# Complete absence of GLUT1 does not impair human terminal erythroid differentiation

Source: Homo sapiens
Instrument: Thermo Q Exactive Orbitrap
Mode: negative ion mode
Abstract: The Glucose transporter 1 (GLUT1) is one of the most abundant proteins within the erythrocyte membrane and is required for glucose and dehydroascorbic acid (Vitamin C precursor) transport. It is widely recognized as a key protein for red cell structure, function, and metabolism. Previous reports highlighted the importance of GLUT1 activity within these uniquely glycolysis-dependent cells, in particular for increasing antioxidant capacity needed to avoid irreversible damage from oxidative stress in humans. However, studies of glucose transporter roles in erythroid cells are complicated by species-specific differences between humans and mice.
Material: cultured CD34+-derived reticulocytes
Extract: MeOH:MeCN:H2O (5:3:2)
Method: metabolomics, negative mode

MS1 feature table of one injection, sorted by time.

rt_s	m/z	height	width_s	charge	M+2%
101	185.0810	1.0e4	17	-	-
101	95.0235	9.2e3	25	-	-
101	220.9596	8.8e3	17	-	-
101	72.0075	7.6e3	8	-	-
101	86.0232	4.2e3	4	-	-
101	87.0184	3.8e3	9	-	-
101	142.0496	3.5e3	5	-	-
101	97.0643	3.4e3	3	-	-
101	164.0342	3.1e3	4	-	-
101	82.0394	3.1e3	9	-	-
101	112.0389	2.6e3	21	-	-
101	157.0858	6.9e4	6	1	-
101	201.1124	4.5e4	2	-	-
101	145.0857	2.6e4	2	-	-
101	227.0921	2.2e4	3	-	-
101	155.0702	1.7e4	3	-	-
101	181.0860	1.5e4	1	-	-
101	199.0967	1.4e4	6	-	-
101	243.1235	1.4e4	3	-	-
101	375.0508	1.2e4	1	-	-
101	133.0491	9.4e3	4	-	-
101	273.1342	8.9e3	4	-	-
101	109.0392	8.4e3	21	-	-
101	259.1183	8.3e3	1	-	-
101	116.0338	8.3e3	9	-	-
101	74.0231	8.0e3	3	-	-
101	197.0811	7.4e3	3	-	-
101	215.0918	6.8e3	6	-	-
101	271.1185	5.3e3	2	-	-
101	151.0752	5.2e3	7	-	-
101	229.1075	5.0e3	4	-	-
101	236.9708	4.9e3	13	-	-
101	154.0618	3.5e3	2	-	-
101	144.1098	3.2e3	4	-	-
102	238.0716	5.6e4	1	-	-
102	215.1282	4.4e4	3	-	-
102	183.1017	3.0e4	4	-	-
102	185.0268	2.5e4	2	-	-
102	189.1123	1.9e4	2	-	-
102	195.1020	1.6e4	3	-	-
